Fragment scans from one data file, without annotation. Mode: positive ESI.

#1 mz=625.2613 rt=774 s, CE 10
102.090 2
108.995 2
392.748 2
394.225 2
412.890 2
421.226 2
485.026 2
559.580 2
625.260 100

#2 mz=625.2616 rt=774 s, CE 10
75.978 2
88.911 2
114.937 3
121.897 3
196.042 3
272.701 2
298.324 2
342.363 2
350.936 3
432.122 3
449.228 4
551.130 3
593.608 2
625.260 100

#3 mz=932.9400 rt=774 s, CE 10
300.156 40
412.218 9
423.922 3
440.214 100
441.217 12
483.952 3
497.236 8
567.276 3
609.991 3
622.818 3
654.148 3
726.276 3
917.947 3
932.935 3

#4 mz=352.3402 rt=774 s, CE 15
75.026 6
93.037 8
114.066 5
141.091 6
145.104 5
176.071 6
219.150 6
247.145 4
311.314 8
328.964 4
328.997 4
329.022 7
329.324 100
352.340 74

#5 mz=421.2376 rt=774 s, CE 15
78.887 1
131.960 1
167.106 1
178.228 3
204.840 1
220.907 1
227.129 1
241.144 3
245.079 2
245.097 1
245.115 1
253.171 1
273.142 1
421.237 100

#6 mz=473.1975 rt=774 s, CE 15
297.167 1
473.197 100

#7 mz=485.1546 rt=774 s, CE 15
55.061 1
272.188 1
309.132 1
371.882 1
374.027 1
402.023 1
485.153 100

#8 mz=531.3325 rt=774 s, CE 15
114.066 3
117.085 100
415.254 8
531.331 6

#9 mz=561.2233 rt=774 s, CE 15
86.978 3
178.228 5
273.063 3
349.182 3
352.347 3
360.234 3
367.194 5
385.151 4
385.189 100
387.106 4
387.134 95
389.075 8
536.410 3
561.223 15

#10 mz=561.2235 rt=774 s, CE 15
168.059 2
273.064 3
385.190 100
387.133 26
389.076 7
561.223 12

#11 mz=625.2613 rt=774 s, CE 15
109.150 2
110.074 3
156.047 2
268.305 2
318.885 3
388.773 3
403.365 3
440.919 3
449.228 18
616.998 2
625.260 100

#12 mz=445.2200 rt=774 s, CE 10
399.096 2
445.220 100

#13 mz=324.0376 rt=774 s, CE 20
239.022 5
241.001 14
255.017 5
257.032 11
259.843 6
277.853 17
277.997 8
278.100 12
278.851 7
283.012 14
283.049 9
301.022 100
301.059 5
311.018 23

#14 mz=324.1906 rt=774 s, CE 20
181.097 100
225.959 2
265.108 3
277.853 2
278.100 9
283.049 3
301.022 7
324.194 8

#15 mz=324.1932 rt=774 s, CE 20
54.056 3
107.877 3
181.098 100
199.176 3
201.131 3
225.960 8
241.942 3
259.842 4
274.840 3
277.096 3
278.100 20
282.906 3
301.023 5
324.193 10

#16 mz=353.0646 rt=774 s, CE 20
93.037 8
170.011 7
174.006 14
184.027 16
225.068 6
255.055 8
263.107 8
273.065 8
281.044 45
309.075 100
312.052 7
329.324 13
330.327 7
335.092 12

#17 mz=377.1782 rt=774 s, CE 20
126.089 1
139.010 1
166.107 1
195.122 2
201.052 6
267.990 1
273.123 2
289.241 1
299.104 2
317.114 4
319.173 2
333.144 2
359.124 2
377.178 100

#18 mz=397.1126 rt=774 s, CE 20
175.112 4
204.101 3
221.079 100
221.117 3
239.037 2
281.047 3
299.081 2
309.065 4
337.060 5
397.112 12

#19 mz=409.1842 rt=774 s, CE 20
233.079 1
409.184 100

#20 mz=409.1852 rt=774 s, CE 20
209.989 1
215.082 5
231.170 1
233.079 2
238.965 1
250.129 1
280.008 2
306.157 1
330.101 2
348.111 1
362.915 1
373.045 2
398.207 1
409.183 100

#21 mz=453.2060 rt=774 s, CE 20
170.915 2
174.797 2
206.887 2
248.133 2
259.096 3
277.107 8
277.126 2
277.141 11
295.085 6
328.212 6
351.350 2
371.845 2
429.849 2
453.206 100

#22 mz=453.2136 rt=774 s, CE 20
144.103 2
203.128 2
219.883 2
259.145 2
277.005 2
277.142 3
287.149 2
292.122 3
295.087 3
328.213 9
393.089 2
394.154 4
425.034 2
453.212 100

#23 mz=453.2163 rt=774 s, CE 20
178.229 2
195.061 1
277.107 2
277.142 4
277.177 1
292.122 3
302.274 1
325.682 1
328.213 7
355.307 1
393.088 1
394.154 2
414.824 1
453.212 100

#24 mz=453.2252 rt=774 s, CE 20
203.128 2
277.003 5
277.106 2
277.142 3
287.150 2
292.121 4
295.015 3
295.085 3
305.098 2
328.212 14
337.097 2
394.151 2
435.164 2
453.229 100

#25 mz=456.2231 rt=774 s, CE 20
104.872 3
152.181 3
158.178 3
250.010 3
280.118 4
280.191 100
304.685 3
349.967 3
371.067 3
383.676 3
415.053 6
425.908 3
428.029 3
456.224 77

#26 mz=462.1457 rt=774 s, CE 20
117.984 4
131.165 4
197.063 40
228.124 4
269.085 8
286.111 100
321.989 6
345.990 6
357.991 5
364.000 6
373.984 7
421.063 5
439.846 5
462.143 20

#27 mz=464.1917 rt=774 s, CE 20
90.092 35
197.063 4
199.076 100
229.050 12
252.040 3
286.111 4
287.114 2
288.105 13
288.122 6
375.108 43

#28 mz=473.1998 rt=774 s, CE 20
61.989 2
118.106 2
181.965 2
242.193 2
281.736 2
296.091 2
297.075 3
297.096 4
297.167 3
310.383 2
336.812 2
437.534 1
442.323 2
473.197 100

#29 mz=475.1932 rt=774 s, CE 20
61.040 12
141.019 3
157.101 7
175.112 9
179.049 2
203.107 100
221.118 3
225.954 2
299.059 5
299.090 8
308.091 2
317.069 8
326.885 2
333.136 2

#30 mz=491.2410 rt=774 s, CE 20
82.913 1
84.112 1
94.005 1
144.102 1
163.111 1
174.196 1
191.107 3
283.049 2
293.138 2
311.150 3
343.095 1
362.200 1
435.306 1
491.242 100

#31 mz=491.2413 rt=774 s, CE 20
71.001 2
107.984 2
191.107 3
213.191 2
237.843 2
293.140 2
311.149 4
315.084 6
337.857 2
352.318 2
370.225 2
384.110 2
436.256 2
491.242 100

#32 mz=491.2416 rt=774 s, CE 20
130.171 4
161.955 3
191.793 4
197.943 3
227.280 3
301.876 4
307.097 5
315.085 6
316.116 3
344.096 4
349.080 3
353.867 3
432.100 8
491.242 100

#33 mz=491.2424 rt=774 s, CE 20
53.024 2
118.052 2
147.884 1
148.196 1
166.983 2
191.106 3
259.815 2
279.983 2
293.139 2
311.149 3
315.086 4
315.121 3
335.716 2
491.243 100

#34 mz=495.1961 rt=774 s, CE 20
266.701 2
284.067 2
301.155 100
307.918 2
319.115 2
319.166 7
335.092 4
337.792 2
353.100 2
369.963 3
437.238 2
454.063 2
459.151 4
477.161 6

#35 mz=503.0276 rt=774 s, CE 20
142.844 7
224.105 7
233.009 8
299.063 14
310.045 7
321.989 10
345.990 16
355.014 7
357.991 7
373.025 9
373.985 14
391.996 10
401.019 15
462.000 100

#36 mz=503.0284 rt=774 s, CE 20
281.052 7
299.062 12
300.949 7
313.813 6
321.989 7
345.989 16
360.080 6
364.000 9
368.069 8
373.985 17
376.001 6
401.017 8
462.001 100
480.012 6

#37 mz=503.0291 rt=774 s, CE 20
256.183 4
299.063 11
321.990 11
341.993 5
345.990 13
357.990 7
364.000 8
368.068 5
373.985 14
391.995 7
401.020 8
415.037 7
462.001 100
480.009 6

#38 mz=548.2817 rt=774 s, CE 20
101.084 3
119.985 3
207.212 3
245.762 3
357.227 3
359.029 3
378.858 3
391.015 3
398.457 3
413.836 3
417.303 3
461.830 3
504.294 7
548.283 100

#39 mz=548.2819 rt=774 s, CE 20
72.054 2
147.860 2
153.945 2
210.032 2
252.040 2
289.881 2
401.214 2
402.128 2
407.497 2
458.749 2
467.442 2
504.292 7
516.529 2
548.283 100

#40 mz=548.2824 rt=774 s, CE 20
115.923 4
153.169 4
228.118 4
329.885 5
333.404 4
341.704 3
370.084 5
373.090 8
452.788 5
493.788 5
504.295 7
520.931 5
546.538 4
548.283 100

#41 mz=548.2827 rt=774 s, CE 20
57.991 2
113.959 2
235.921 2
280.879 2
389.179 2
451.058 2
470.819 2
476.018 2
495.477 2
504.292 7
536.156 2
548.283 100

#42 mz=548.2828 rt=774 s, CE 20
111.976 4
147.951 3
148.997 4
174.027 4
191.156 4
224.904 4
327.812 3
404.956 4
478.687 2
504.292 6
548.283 100

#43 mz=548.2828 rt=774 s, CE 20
105.000 2
120.836 3
121.887 2
200.937 3
251.066 2
295.214 1
430.898 2
437.104 3
470.483 2
483.713 2
504.293 7
520.854 2
540.446 3
548.283 100

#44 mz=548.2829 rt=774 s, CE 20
67.066 3
153.152 2
167.876 3
167.936 3
241.173 3
301.125 3
331.230 2
386.685 3
431.006 2
502.871 3
504.292 8
548.283 100

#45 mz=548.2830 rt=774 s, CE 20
236.279 3
254.160 2
290.704 3
372.105 3
373.090 18
479.360 3
491.281 3
492.852 3
504.210 3
504.253 3
504.293 11
523.174 3
544.246 3
548.283 100

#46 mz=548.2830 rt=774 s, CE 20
139.127 2
182.850 2
229.876 1
264.991 3
267.859 2
346.817 2
351.066 2
372.148 2
377.872 2
443.037 3
476.786 3
504.294 7
504.751 2
548.283 100

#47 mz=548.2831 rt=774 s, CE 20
122.126 2
135.175 2
179.102 2
180.874 2
199.102 2
252.040 3
312.924 3
316.833 2
342.321 2
373.088 4
383.966 2
504.293 9
520.737 3
548.283 100

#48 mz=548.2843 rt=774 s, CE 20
167.828 2
178.226 5
199.096 3
234.849 2
354.035 3
372.144 4
373.089 14
409.844 3
504.292 9
548.283 100

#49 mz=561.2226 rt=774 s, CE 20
178.219 10
273.064 7
285.185 3
329.056 2
341.125 2
347.065 2
349.184 3
367.194 3
385.190 100
387.133 30
389.074 8

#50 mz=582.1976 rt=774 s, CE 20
131.144 4
178.226 9
215.103 4
215.204 4
329.278 4
357.976 4
381.761 4
387.258 4
389.167 5
406.164 100
417.162 11
435.517 4
560.371 3
582.196 51

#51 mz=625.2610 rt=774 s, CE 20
124.968 5
165.969 5
178.229 6
189.055 11
250.033 6
289.210 6
345.299 5
365.087 7
385.166 5
390.155 11
449.228 100
505.069 6
538.340 5
625.260 95

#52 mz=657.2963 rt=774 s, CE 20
481.263 100
657.295 31

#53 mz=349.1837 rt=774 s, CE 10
349.184 100

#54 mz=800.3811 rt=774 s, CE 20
178.229 5
288.134 3
310.176 100
325.936 2
602.689 2
652.885 2
699.234 2
735.890 2
740.677 2

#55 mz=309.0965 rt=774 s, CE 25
89.060 8
92.025 3
131.023 6
134.971 6
178.215 10
194.166 4
218.811 5
267.872 7
268.922 6
280.907 6
286.105 7
305.741 6
309.097 100

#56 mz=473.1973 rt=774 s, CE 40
151.034 1
195.060 1
239.087 2
265.102 1
283.113 1
287.147 1
371.165 3
433.204 1
473.197 100

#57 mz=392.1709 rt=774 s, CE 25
153.091 2
213.044 2
215.139 2
216.074 4
216.103 3
216.139 100
217.098 2
231.055 7
331.103 3
349.114 7
392.171 65

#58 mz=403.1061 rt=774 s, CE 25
185.081 3
191.143 2
209.081 6
209.154 3
227.069 6
227.092 9
227.126 10
229.016 12
247.027 100
265.037 4
356.934 3
367.085 3
385.095 38
403.105 15

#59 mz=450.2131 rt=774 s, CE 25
85.983 4
114.001 4
129.910 4
154.977 4
165.055 10
169.195 4
198.248 4
221.024 4
245.755 4
274.108 12
274.144 4
274.181 23
374.066 4
450.213 100

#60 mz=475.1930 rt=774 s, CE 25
61.040 17
141.018 4
157.101 8
175.112 17
197.821 3
203.107 100
282.331 3
287.139 3
299.056 10
299.090 7
299.141 5
317.068 9
395.184 3
401.310 3

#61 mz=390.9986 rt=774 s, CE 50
116.049 3
144.044 100
145.047 6
149.022 4
188.986 4
189.995 2
206.997 2
214.122 4
216.981 8
233.984 2
242.997 2
256.976 7
269.984 2

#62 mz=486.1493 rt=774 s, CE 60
133.977 18
135.957 32
161.972 24
163.988 48
178.003 18
179.983 38
181.998 54
196.014 15
205.998 34
208.014 100
222.030 20
252.040 83
266.056 14
296.066 36

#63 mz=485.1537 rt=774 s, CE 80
92.948 19
104.948 17
118.964 13
119.972 39
134.959 100
136.974 20
148.974 17
150.990 13
152.969 11
160.974 32
162.990 26
178.985 23
181.001 10
207.016 11

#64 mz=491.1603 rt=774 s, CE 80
63.942 4
80.945 12
98.956 14
115.970 2
116.966 100
130.982 14
138.987 4
139.982 5
142.982 73
154.982 7
156.997 30
168.998 16
187.008 17
213.023 3

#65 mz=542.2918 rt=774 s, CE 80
86.071 2
114.066 100

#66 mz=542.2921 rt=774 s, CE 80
56.965 2
86.071 2
104.082 3
114.066 100

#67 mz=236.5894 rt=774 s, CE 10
89.060 17
139.033 11
161.046 25
183.059 21
184.058 8
194.961 6
195.033 14
205.073 23
206.071 8
213.044 100
214.048 8
214.078 13
215.077 9
231.055 33

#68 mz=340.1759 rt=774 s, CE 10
281.103 1
299.081 2
340.176 100

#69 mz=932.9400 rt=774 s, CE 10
50.998 6
94.960 7
300.155 40
377.093 7
384.961 7
412.218 11
440.214 100
441.217 19
442.901 6
497.236 13
515.815 6
523.721 6
822.023 6
897.529 6

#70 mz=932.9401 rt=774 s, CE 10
193.147 3
241.264 3
253.315 3
300.155 36
301.158 5
305.678 3
383.060 3
412.219 9
440.214 100
441.216 16
497.235 12
550.414 3
567.277 4
835.839 3

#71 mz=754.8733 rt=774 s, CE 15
70.065 12
203.103 6
254.150 6
300.156 100
301.159 17
367.198 11
424.220 58
425.222 7
433.928 7
454.231 9
521.273 19
522.277 7
551.283 11
754.879 6

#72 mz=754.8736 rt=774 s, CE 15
70.065 13
122.916 6
178.124 6
203.103 7
254.150 9
300.156 100
301.160 8
424.219 66
425.222 10
454.230 8
521.273 19
522.276 6
551.284 13
578.195 6

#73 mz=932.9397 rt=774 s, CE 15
208.915 4
300.156 63
301.159 4
312.155 6
357.178 4
394.345 5
412.219 19
422.202 6
440.214 100
441.216 7
470.225 7
497.237 20
567.277 10
796.114 4

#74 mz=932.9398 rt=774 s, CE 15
77.069 6
238.228 6
300.155 58
301.159 10
412.219 14
422.202 6
440.214 100
441.216 13
470.225 6
497.236 14
515.660 6
567.279 10
646.125 6
847.373 7

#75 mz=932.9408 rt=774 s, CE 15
109.103 6
117.002 6
178.225 15
290.350 6
300.156 54
394.206 6
412.219 18
422.206 8
440.214 100
441.217 13
470.225 10
497.236 20
521.831 6
567.276 9

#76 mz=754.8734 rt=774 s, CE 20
70.065 25
178.225 61
203.103 11
254.150 9
268.129 6
300.156 100
301.159 9
367.199 6
416.161 5
424.220 41
454.231 9
521.273 11
551.283 12
622.036 5

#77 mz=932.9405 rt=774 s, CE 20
70.065 9
169.133 11
203.103 8
226.155 8
300.155 100
312.155 13
341.145 9
369.175 9
412.219 27
422.203 8
440.214 58
470.224 18
497.234 17
567.277 14

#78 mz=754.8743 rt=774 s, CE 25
70.065 46
155.082 4
178.228 5
203.103 22
252.135 5
268.129 12
300.156 100
301.159 7
367.198 5
422.205 5
424.220 21
454.229 15
521.273 9
551.283 9

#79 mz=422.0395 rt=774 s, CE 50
56.965 22
84.960 13
98.975 7
126.970 17
144.044 20
144.981 56
162.991 27
174.023 14
192.033 12
213.043 8
218.012 43
236.023 100
237.027 8
254.033 19

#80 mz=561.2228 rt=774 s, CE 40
81.070 2
213.044 18
231.054 100
239.180 5
249.065 24
267.175 4
271.122 2
273.065 9
285.186 11
341.128 6
385.191 5
387.134 4

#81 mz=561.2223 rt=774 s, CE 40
95.086 4
178.227 6
211.148 3
213.044 19
231.054 100
239.180 10
249.065 23
267.175 5
273.064 6
285.185 18
309.383 3
349.218 3
387.134 10

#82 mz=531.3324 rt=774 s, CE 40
89.060 3
114.067 2
117.085 100
213.233 2

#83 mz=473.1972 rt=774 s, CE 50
107.008 4
131.008 4
151.034 11
195.060 12
209.076 4
239.087 16
243.120 6
265.102 6
283.113 8
287.146 6
371.165 6
405.209 7
433.204 6
473.197 100

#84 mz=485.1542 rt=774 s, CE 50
134.959 19
136.974 11
160.974 23
162.990 56
177.006 13
178.985 17
181.001 19
205.001 25
207.016 100
221.032 23
249.027 8
251.042 71
295.069 30
339.095 24

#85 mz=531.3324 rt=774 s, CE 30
114.066 2
117.085 100

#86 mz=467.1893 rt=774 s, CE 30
51.968 2
128.080 2
225.903 2
233.070 2
271.143 3
273.196 4
291.087 6
291.121 7
291.157 4
291.207 2
309.100 3
354.233 2
365.149 5
467.187 100

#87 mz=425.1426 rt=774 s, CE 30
83.115 2
147.045 2
162.091 4
178.226 7
205.013 2
231.101 3
249.076 5
249.110 100
249.147 3
253.119 2
254.962 2
317.006 2
328.906 2
425.142 10

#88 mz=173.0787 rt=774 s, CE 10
131.930 1
149.941 1
150.014 1
173.079 100

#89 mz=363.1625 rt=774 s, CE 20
305.157 1
363.162 100

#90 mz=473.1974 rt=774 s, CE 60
62.982 25
107.008 38
131.008 37
149.019 21
151.034 67
165.050 24
193.045 24
195.061 58
239.087 50
243.120 24
283.113 18
287.147 23
405.210 53
473.197 100

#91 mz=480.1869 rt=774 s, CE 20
203.070 39
304.155 100
379.103 3
480.186 70

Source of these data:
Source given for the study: Homo sapiens
Data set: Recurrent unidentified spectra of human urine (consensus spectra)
